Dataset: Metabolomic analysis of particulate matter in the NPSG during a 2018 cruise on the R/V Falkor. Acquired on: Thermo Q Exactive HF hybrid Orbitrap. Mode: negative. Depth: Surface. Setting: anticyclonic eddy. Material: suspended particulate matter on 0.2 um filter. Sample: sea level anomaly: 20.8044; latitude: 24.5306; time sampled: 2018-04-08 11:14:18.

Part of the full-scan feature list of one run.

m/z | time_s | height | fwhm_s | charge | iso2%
126.904 | 308 | 2.0e6 | 12 | - | -
106.040 | 311 | 5.4e6 | 4 | - | -
83.024 | 311 | 2.0e6 | 4 | - | -
107.035 | 311 | 1.5e6 | 8 | - | -
109.040 | 311 | 1.3e6 | 4 | - | -
132.056 | 311 | 8.5e5 | 5 | - | -
91.029 | 311 | 7.4e5 | 4 | - | -
60.983 | 314 | 9.8e5 | 14 | - | -
60.983 | 325 | 1.1e6 | 15 | - | -
106.040 | 335 | 3.8e6 | 8 | 1 | -
277.129 | 342 | 1.1e6 | 124 | - | -
128.034 | 342 | 1.1e6 | 48 | 1 | -
60.983 | 345 | 9.6e5 | 22 | - | -
259.119 | 353 | 8.2e5 | 286 | - | -
107.035 | 353 | 1.5e6 | 4 | - | -
60.983 | 355 | 1.1e6 | 4 | - | -
60.983 | 363 | 1.0e6 | 14 | - | -
107.035 | 367 | 1.4e6 | 8 | - | -
83.024 | 367 | 1.4e6 | 8 | - | -
109.040 | 367 | 1.1e6 | 8 | - | -
124.990 | 367 | 9.4e5 | 32 | - | -
132.056 | 367 | 7.4e5 | 8 | - | -
60.983 | 372 | 1.0e6 | 5 | - | -
60.983 | 376 | 1.0e6 | 13 | - | -
61.017 | 376 | 7.6e5 | 8 | - | -
60.967 | 376 | 7.3e5 | 6 | - | -
106.040 | 381 | 6.0e6 | 4 | 1 | -
107.035 | 381 | 1.8e6 | 4 | - | -
162.959 | 381 | 1.3e6 | 4 | - | -
132.056 | 381 | 1.3e6 | 5 | - | -
109.040 | 381 | 1.1e6 | 3 | - | -
91.029 | 381 | 9.8e5 | 5 | - | -
60.983 | 386 | 9.4e5 | 4 | - | -
161.081 | 391 | 7.3e5 | 288 | - | -
60.983 | 393 | 1.1e6 | 9 | - | -
60.983 | 399 | 9.8e5 | 6 | - | -
150.041 | 401 | 1.3e6 | 15 | - | -
153.039 | 402 | 9.5e5 | 15 | - | -
106.040 | 410 | 5.6e6 | 5 | - | -
60.983 | 410 | 1.1e6 | 9 | - | -
62.996 | 413 | 6.5e6 | 489 | - | -
60.008 | 419 | 1.7e6 | 130 | - | -
173.045 | 420 | 7.7e5 | 142 | - | -
145.050 | 421 | 9.2e5 | 5 | - | -
60.983 | 427 | 1.1e6 | 14 | - | -
205.071 | 427 | 9.1e5 | 127 | - | -
156.012 | 430 | 2.1e6 | 486 | - | -
61.001 | 431 | 8.3e5 | 5 | - | -
106.040 | 432 | 5.0e6 | 8 | 1 | -
83.024 | 432 | 1.7e6 | 5 | - | -
107.035 | 432 | 1.7e6 | 8 | - | -
109.040 | 432 | 1.2e6 | 8 | - | -
305.679 | 432 | 9.2e5 | 41 | - | -
132.056 | 432 | 7.9e5 | 9 | - | -
91.029 | 432 | 7.8e5 | 8 | - | -
61.996 | 433 | 9.1e5 | 484 | - | -
303.681 | 434 | 1.8e6 | 41 | - | -
61.995 | 436 | 8.9e6 | 489 | - | -
301.683 | 437 | 1.4e6 | 41 | - | -
392.820 | 439 | 7.3e5 | 32 | - | -
262.739 | 447 | 3.6e6 | 19 | 1 | 107
266.734 | 447 | 1.9e6 | 19 | - | -
260.741 | 447 | 1.4e6 | 18 | - | -
80.916 | 448 | 8.0e7 | 42 | - | -
78.918 | 448 | 6.9e7 | 42 | - | -
140.918 | 454 | 7.3e6 | 44 | - | -
60.992 | 455 | 5.9e8 | 489 | - | -
142.916 | 455 | 7.4e6 | 43 | - | -
222.764 | 456 | 7.0e5 | 42 | - | -
60.983 | 457 | 1.2e6 | 25 | - | -
60.967 | 457 | 7.4e5 | 15 | - | -
75.993 | 462 | 7.2e5 | 75 | - | -
74.993 | 462 | 4.9e6 | 104 | - | -
76.990 | 462 | 7.4e5 | 75 | - | -
132.983 | 465 | 9.5e5 | 41 | - | -
90.970 | 466 | 1.6e6 | 98 | - | -
180.826 | 467 | 2.2e6 | 55 | - | -
107.035 | 467 | 1.7e6 | 6 | - | -
83.024 | 467 | 1.2e6 | 21 | - | -
132.056 | 467 | 1.2e6 | 6 | - | -
109.040 | 467 | 8.9e5 | 14 | - | -
91.029 | 467 | 7.1e5 | 11 | - | -
182.824 | 468 | 4.3e6 | 55 | - | -
184.822 | 468 | 2.1e6 | 55 | - | -
60.983 | 472 | 8.2e5 | 5 | - | -
106.040 | 476 | 5.4e6 | 6 | 1 | -
107.035 | 476 | 1.7e6 | 5 | - | -
98.966 | 481 | 9.0e5 | 11 | - | -
220.786 | 483 | 1.5e6 | 22 | - | -
218.789 | 485 | 1.7e6 | 21 | - | -
92.959 | 485 | 1.3e6 | 13 | - | -
61.001 | 485 | 7.2e5 | 32 | - | -
216.791 | 487 | 7.5e5 | 20 | 1 | -
98.966 | 488 | 1.3e6 | 7 | - | -
132.867 | 490 | 9.7e5 | 21 | - | -
174.838 | 491 | 3.7e6 | 24 | - | -
176.836 | 491 | 2.0e6 | 25 | - | -
172.841 | 493 | 2.0e6 | 27 | 1 | -
92.959 | 499 | 1.6e6 | 42 | - | -
129.892 | 501 | 1.9e6 | 13 | - | -
132.867 | 502 | 9.1e5 | 20 | - | -
94.924 | 503 | 1.2e6 | 21 | - | -
129.892 | 505 | 2.2e6 | 4 | - | -
94.924 | 513 | 1.5e6 | 9 | - | -
61.987 | 515 | 1.8e6 | 7 | - | -
70.945 | 518 | 9.7e5 | 10 | - | -
132.867 | 519 | 7.6e5 | 19 | - | -
72.942 | 524 | 9.7e5 | 12 | - | -
110.925 | 532 | 4.9e6 | 55 | 1 | -
112.922 | 535 | 3.8e6 | 56 | 1 | -
114.919 | 538 | 9.1e5 | 55 | - | -
92.927 | 539 | 1.5e7 | 4 | - | -
94.924 | 539 | 1.0e7 | 4 | - | -
160.841 | 539 | 1.8e6 | 4 | - | -
162.838 | 539 | 1.7e6 | 5 | - | -
96.921 | 539 | 1.7e6 | 4 | - | -
152.883 | 539 | 1.3e6 | 4 | - | -
140.975 | 556 | 3.2e6 | 31 | - | -
142.972 | 556 | 3.2e6 | 31 | - | -
195.976 | 556 | 2.8e6 | 34 | - | -
193.979 | 556 | 2.1e6 | 32 | - | -
197.973 | 556 | 1.4e6 | 31 | - | -
87.971 | 557 | 2.6e6 | 30 | - | -
144.969 | 557 | 1.1e6 | 31 | - | -
89.968 | 558 | 1.7e6 | 20 | - | -
70.945 | 559 | 6.3e6 | 32 | - | -
61.987 | 561 | 1.1e7 | 41 | - | -
72.942 | 561 | 4.8e6 | 34 | - | -
78.918 | 561 | 1.0e6 | 18 | - | -
74.939 | 562 | 9.7e5 | 30 | - | -
92.927 | 562 | 3.7e7 | 4 | - | -
94.924 | 562 | 2.5e7 | 4 | - | -
96.921 | 562 | 4.2e6 | 4 | - | -
160.841 | 562 | 3.5e6 | 3 | - | -
162.838 | 562 | 3.4e6 | 4 | - | -
144.869 | 566 | 2.5e6 | 36 | - | -
146.866 | 566 | 2.4e6 | 36 | - | -
148.863 | 566 | 8.1e5 | 40 | - | -
111.926 | 571 | 7.9e5 | 7 | - | -
130.888 | 573 | 5.1e7 | 50 | 1 | 41
128.891 | 573 | 4.6e7 | 50 | 1 | -
134.882 | 573 | 3.8e6 | 28 | 1 | 7
155.910 | 573 | 7.7e5 | 25 | 1 | 82
126.903 | 575 | 1.5e6 | 14 | - | -
110.925 | 576 | 7.8e6 | 15 | 1 | 80
128.899 | 576 | 9.9e5 | 10 | - | -
114.919 | 577 | 1.4e6 | 14 | 1 | 8
222.815 | 577 | 1.2e6 | 6 | 1 | -
228.806 | 577 | 9.2e5 | 5 | 1 | 22
168.916 | 577 | 8.4e5 | 10 | - | -
96.969 | 578 | 1.2e7 | 42 | 1 | 39
224.812 | 578 | 2.3e6 | 6 | 1 | 81
170.913 | 578 | 8.1e5 | 10 | 1 | 33
206.846 | 578 | 7.0e5 | 8 | 1 | 66
92.959 | 582 | 3.3e6 | 27 | 1 | 40
132.867 | 582 | 8.8e5 | 13 | - | -
108.936 | 582 | 7.9e5 | 25 | - | -
150.950 | 583 | 1.0e6 | 20 | - | -
134.981 | 587 | 7.1e5 | 51 | - | -
205.071 | 589 | 1.7e6 | 54 | 1 | -
60.983 | 592 | 7.9e5 | 16 | - | -
267.072 | 597 | 2.6e6 | 13 | 1 | -
161.045 | 603 | 7.7e5 | 51 | - | -
115.003 | 603 | 7.2e5 | 19 | - | -
353.149 | 604 | 1.7e6 | 14 | - | -
341.109 | 604 | 9.3e5 | 15 | 1 | -
60.983 | 606 | 9.4e5 | 7 | - | -
61.987 | 613 | 3.3e6 | 14 | - | -
165.018 | 615 | 8.3e5 | 21 | 1 | -
106.040 | 621 | 4.8e6 | 8 | 1 | -
107.035 | 621 | 1.6e6 | 7 | - | -
132.056 | 621 | 1.1e6 | 12 | - | -
129.018 | 624 | 7.0e5 | 70 | - | -
109.040 | 627 | 9.2e5 | 15 | - | -
60.983 | 629 | 9.0e5 | 7 | - | -
106.040 | 634 | 3.9e6 | 8 | - | -
94.979 | 637 | 4.5e6 | 172 | - | -
61.987 | 640 | 2.3e6 | 29 | - | -
98.966 | 640 | 1.6e6 | 26 | - | -
132.983 | 641 | 2.7e6 | 87 | - | -
255.233 | 641 | 2.3e6 | 147 | 1 | -
283.264 | 644 | 1.1e6 | 193 | - | -
106.040 | 650 | 2.2e6 | 11 | 1 | -
146.045 | 650 | 8.9e5 | 14 | - | -
60.983 | 651 | 8.9e5 | 7 | - | -
60.983 | 654 | 9.8e5 | 14 | - | -
353.149 | 659 | 2.0e6 | 13 | - | -
98.966 | 660 | 1.2e6 | 27 | - | -
100.984 | 668 | 1.9e6 | 4 | - | -
140.965 | 668 | 1.7e6 | 4 | - | -
180.957 | 668 | 1.5e6 | 5 | - | -
80.011 | 668 | 8.5e5 | 5 | - | -
132.983 | 674 | 2.6e6 | 45 | - | -
106.040 | 675 | 4.4e6 | 8 | - | -
132.056 | 675 | 1.1e6 | 9 | - | -
83.024 | 675 | 9.6e5 | 8 | - | -
133.984 | 677 | 7.2e5 | 192 | - | -
60.983 | 679 | 9.8e5 | 9 | - | -
76.990 | 685 | 1.4e6 | 195 | - | -
60.983 | 686 | 8.8e5 | 6 | - | -
106.040 | 691 | 8.1e6 | 4 | 1 | -
107.035 | 691 | 3.0e6 | 4 | - | -
83.024 | 691 | 2.7e6 | 4 | - | -
109.040 | 691 | 2.2e6 | 4 | - | -
145.051 | 691 | 1.5e6 | 4 | - | -
91.029 | 691 | 1.2e6 | 5 | - | -
65.013 | 691 | 9.0e5 | 5 | - | -
68.013 | 691 | 8.4e5 | 5 | - | -
92.024 | 691 | 8.1e5 | 4 | - | -
148.051 | 691 | 8.0e5 | 4 | - | -
136.051 | 691 | 7.4e5 | 4 | - | -
82.029 | 691 | 7.2e5 | 4 | - | -
121.043 | 692 | 2.4e6 | 12 | - | -
134.981 | 692 | 8.3e5 | 138 | - | -
117.018 | 694 | 1.3e6 | 22 | - | -
106.040 | 698 | 3.9e6 | 9 | - | -
180.957 | 698 | 7.7e5 | 4 | - | -
60.983 | 699 | 9.4e5 | 7 | - | -
74.993 | 700 | 9.0e6 | 196 | - | -
96.969 | 701 | 2.1e6 | 12 | - | -
61.001 | 702 | 1.1e6 | 22 | - | -
147.029 | 705 | 1.7e6 | 73 | - | -
60.983 | 707 | 9.9e5 | 6 | - | -
96.969 | 710 | 2.0e6 | 5 | - | -
60.983 | 712 | 8.2e5 | 11 | - | -
248.973 | 713 | 3.2e7 | 204 | 1 | -
100.984 | 713 | 2.8e6 | 4 | - | -
140.965 | 713 | 2.5e6 | 6 | - | -
180.957 | 713 | 2.0e6 | 6 | - | -
96.969 | 713 | 1.9e6 | 5 | - | -
80.011 | 713 | 1.3e6 | 5 | - | -
156.942 | 713 | 7.7e5 | 6 | - | -
106.040 | 715 | 4.2e6 | 10 | - | -
145.051 | 715 | 7.2e5 | 5 | - | -
148.961 | 725 | 1.0e6 | 194 | - | -
60.983 | 725 | 9.6e5 | 19 | - | -
96.969 | 730 | 2.1e6 | 15 | - | -
132.983 | 736 | 2.5e6 | 63 | - | -
96.969 | 736 | 1.8e6 | 34 | - | -
103.002 | 738 | 9.1e5 | 72 | - | -
60.983 | 739 | 1.0e6 | 13 | - | -
107.035 | 749 | 1.8e6 | 10 | - | -
132.056 | 749 | 1.4e6 | 10 | - | -
91.029 | 749 | 8.8e5 | 8 | - | -
145.051 | 749 | 8.0e5 | 9 | - | -
60.983 | 750 | 1.0e6 | 8 | - | -
100.984 | 752 | 8.7e5 | 4 | - | -
90.970 | 754 | 3.8e6 | 195 | - | -
75.993 | 754 | 1.2e6 | 195 | - | -
61.017 | 757 | 7.1e5 | 14 | - | -
60.967 | 758 | 7.4e5 | 10 | - | -
60.983 | 760 | 1.1e6 | 14 | - | -
96.959 | 764 | 1.9e6 | 9 | - | -
61.001 | 768 | 1.1e6 | 35 | - | -
106.040 | 773 | 6.9e6 | 10 | - | -
100.984 | 773 | 3.9e6 | 4 | - | -
140.965 | 773 | 2.8e6 | 4 | - | -
107.035 | 773 | 2.3e6 | 11 | - | -
109.040 | 773 | 1.9e6 | 11 | - | -
80.011 | 773 | 1.8e6 | 5 | - | -
132.056 | 773 | 1.5e6 | 10 | - | -
66.009 | 773 | 1.4e6 | 6 | - | -
118.941 | 773 | 1.3e6 | 3 | - | -
156.942 | 773 | 8.9e5 | 5 | - | -
65.013 | 773 | 7.1e5 | 6 | - | -
92.024 | 773 | 7.1e5 | 11 | - | -
171.991 | 776 | 1.2e6 | 5 | - | -
118.941 | 777 | 2.5e6 | 7 | - | -
83.024 | 777 | 1.7e6 | 15 | - | -
60.992 | 778 | 5.9e8 | 709 | 1 | 1
217.897 | 778 | 1.1e6 | 56 | - | -
218.894 | 778 | 1.4e6 | 55 | - | -
140.976 | 778 | 9.3e5 | 15 | - | -
96.714 | 779 | 1.2e6 | 4 | - | -
232.874 | 780 | 1.6e6 | 56 | - | -
97.009 | 781 | 8.9e5 | 5 | - | -
642.820 | 782 | 1.2e6 | 27 | - | -
107.035 | 784 | 1.5e6 | 9 | - | -
625.793 | 786 | 1.4e6 | 19 | - | -
505.856 | 786 | 1.4e6 | 15 | - | -
414.828 | 786 | 1.2e6 | 32 | - | -
107.944 | 786 | 1.0e6 | 14 | - | -
413.833 | 786 | 9.1e5 | 18 | - | -
548.746 | 786 | 7.4e5 | 27 | - | -
534.766 | 786 | 1.1e6 | 29 | - | -
428.809 | 786 | 9.0e5 | 29 | - | -
96.959 | 787 | 1.7e9 | 33 | 1 | 5
97.963 | 787 | 2.8e6 | 32 | - | -
97.205 | 787 | 2.1e6 | 23 | - | -
196.923 | 788 | 2.2e7 | 33 | - | -
195.926 | 788 | 3.8e6 | 32 | - | -
176.997 | 788 | 1.2e6 | 13 | - | -
79.956 | 789 | 1.0e7 | 27 | - | -
527.826 | 789 | 8.7e5 | 22 | - | -
81.952 | 789 | 7.6e5 | 27 | - | -
97.958 | 790 | 1.4e7 | 32 | - | -
292.895 | 790 | 5.5e6 | 22 | - | -
412.832 | 790 | 3.8e6 | 30 | - | -
194.927 | 791 | 2.5e8 | 33 | 1 | 2
330.842 | 791 | 7.9e6 | 33 | - | -
176.916 | 791 | 2.9e6 | 29 | - | -
96.941 | 791 | 2.5e6 | 24 | - | -
532.768 | 791 | 1.9e6 | 16 | 1 | -
332.838 | 791 | 1.4e6 | 21 | - | -
318.857 | 791 | 1.0e6 | 33 | - | -
627.790 | 791 | 7.6e5 | 10 | - | -
314.865 | 792 | 4.1e7 | 35 | 1 | 22
174.937 | 792 | 1.2e6 | 49 | - | -
294.891 | 792 | 8.4e5 | 14 | - | -
510.799 | 793 | 1.4e6 | 15 | - | -
390.863 | 793 | 1.3e6 | 15 | - | -
620.851 | 793 | 1.1e6 | 15 | - | -
407.889 | 793 | 9.4e5 | 20 | - | -
61.001 | 793 | 9.1e5 | 17 | - | -
735.845 | 794 | 7.1e5 | 24 | - | -
216.909 | 795 | 8.0e7 | 4 | - | -
118.941 | 795 | 2.4e7 | 4 | - | -
218.905 | 795 | 7.3e6 | 4 | - | -
434.814 | 795 | 5.2e6 | 4 | - | -
412.845 | 795 | 1.9e6 | 5 | - | -
95.951 | 795 | 1.7e6 | 6 | - | -
316.872 | 795 | 1.2e6 | 5 | - | -
96.714 | 796 | 2.1e6 | 7 | - | -
145.051 | 796 | 7.8e5 | 8 | - | -
106.040 | 796 | 3.9e6 | 8 | - | -
61.987 | 798 | 2.3e6 | 48 | - | -
96.977 | 798 | 1.8e6 | 20 | - | -
154.905 | 798 | 1.5e6 | 43 | - | -
62.996 | 803 | 4.4e6 | 10 | - | -
98.966 | 804 | 1.9e6 | 52 | - | -
434.800 | 806 | 7.3e5 | 42 | - | -
106.040 | 807 | 6.6e6 | 14 | - | -
107.035 | 807 | 2.4e6 | 9 | - | -
145.051 | 807 | 1.1e6 | 4 | - | -
216.897 | 809 | 7.8e6 | 56 | - | -
252.874 | 809 | 9.4e5 | 35 | - | -
65.013 | 811 | 8.6e5 | 5 | - | -
132.056 | 813 | 1.1e6 | 17 | - | -
314.876 | 816 | 1.1e6 | 9 | - | -
60.983 | 820 | 1.0e6 | 21 | - | -
61.115 | 820 | 7.3e5 | 10 | - | -
336.846 | 822 | 9.4e5 | 12 | - | -
136.939 | 823 | 1.0e7 | 69 | - | -
118.941 | 824 | 3.5e7 | 4 | - | -
95.951 | 824 | 2.7e6 | 4 | - | -
336.859 | 824 | 2.0e6 | 4 | - | -
120.937 | 824 | 1.2e6 | 5 | - | -
137.940 | 826 | 1.3e6 | 46 | - | -
60.983 | 827 | 1.1e6 | 13 | - | -
152.917 | 828 | 2.3e6 | 47 | - | -
90.970 | 828 | 2.1e6 | 14 | - | -
176.932 | 828 | 1.4e6 | 7 | - | -
238.879 | 828 | 1.1e6 | 6 | - | -
60.967 | 828 | 7.6e5 | 5 | - | -
138.937 | 829 | 1.4e6 | 33 | - | -
61.001 | 834 | 1.0e6 | 59 | - | -
100.984 | 836 | 1.9e6 | 4 | - | -
140.965 | 836 | 1.0e6 | 4 | - | -
98.966 | 838 | 9.0e5 | 43 | - | -
132.983 | 839 | 1.3e6 | 10 | - | -
100.984 | 840 | 2.1e6 | 4 | - | -
80.011 | 840 | 8.7e5 | 8 | - | -
60.983 | 843 | 9.9e5 | 7 | - | -
118.941 | 845 | 4.1e6 | 3 | - | -
100.984 | 845 | 1.9e6 | 4 | - | -
140.965 | 845 | 1.4e6 | 4 | - | -
80.011 | 845 | 9.1e5 | 4 | - | -
106.040 | 855 | 8.5e6 | 4 | 1 | -
107.035 | 855 | 3.4e6 | 4 | - | -
109.040 | 855 | 2.2e6 | 4 | - | -
83.024 | 855 | 1.9e6 | 6 | - | -
145.051 | 855 | 1.3e6 | 4 | - | -
148.051 | 855 | 8.5e5 | 4 | - | -
131.035 | 855 | 7.7e5 | 6 | - | -
134.035 | 855 | 7.5e5 | 4 | - | -
92.024 | 855 | 7.4e5 | 6 | - | -
60.983 | 857 | 1.0e6 | 22 | - | -
132.983 | 858 | 1.8e6 | 19 | - | -
132.983 | 864 | 1.8e6 | 10 | - | -
94.979 | 866 | 2.0e6 | 16 | - | -
61.001 | 872 | 1.0e6 | 44 | - | -
213.078 | 873 | 8.6e5 | 462 | - | -
60.983 | 875 | 1.0e6 | 12 | - | -
212.075 | 876 | 6.9e6 | 707 | - | -
132.056 | 882 | 1.3e6 | 5 | 1 | -
60.983 | 882 | 9.8e5 | 15 | - | -
145.051 | 882 | 8.9e5 | 5 | - | -
148.051 | 882 | 7.2e5 | 6 | - | -
118.941 | 885 | 2.6e6 | 4 | - | -
94.979 | 885 | 1.8e6 | 6 | - | -
180.957 | 885 | 1.6e6 | 7 | - | -
65.013 | 887 | 7.9e5 | 5 | - | -
60.983 | 888 | 9.3e5 | 9 | - | -
94.979 | 893 | 1.8e6 | 10 | - | -
60.983 | 898 | 1.1e6 | 24 | - | -
132.983 | 900 | 2.1e6 | 32 | - | -
94.979 | 900 | 1.9e6 | 5 | - | -
132.983 | 906 | 2.0e6 | 6 | - | -
96.969 | 906 | 1.3e6 | 13 | - | -
61.001 | 908 | 1.1e6 | 33 | - | -
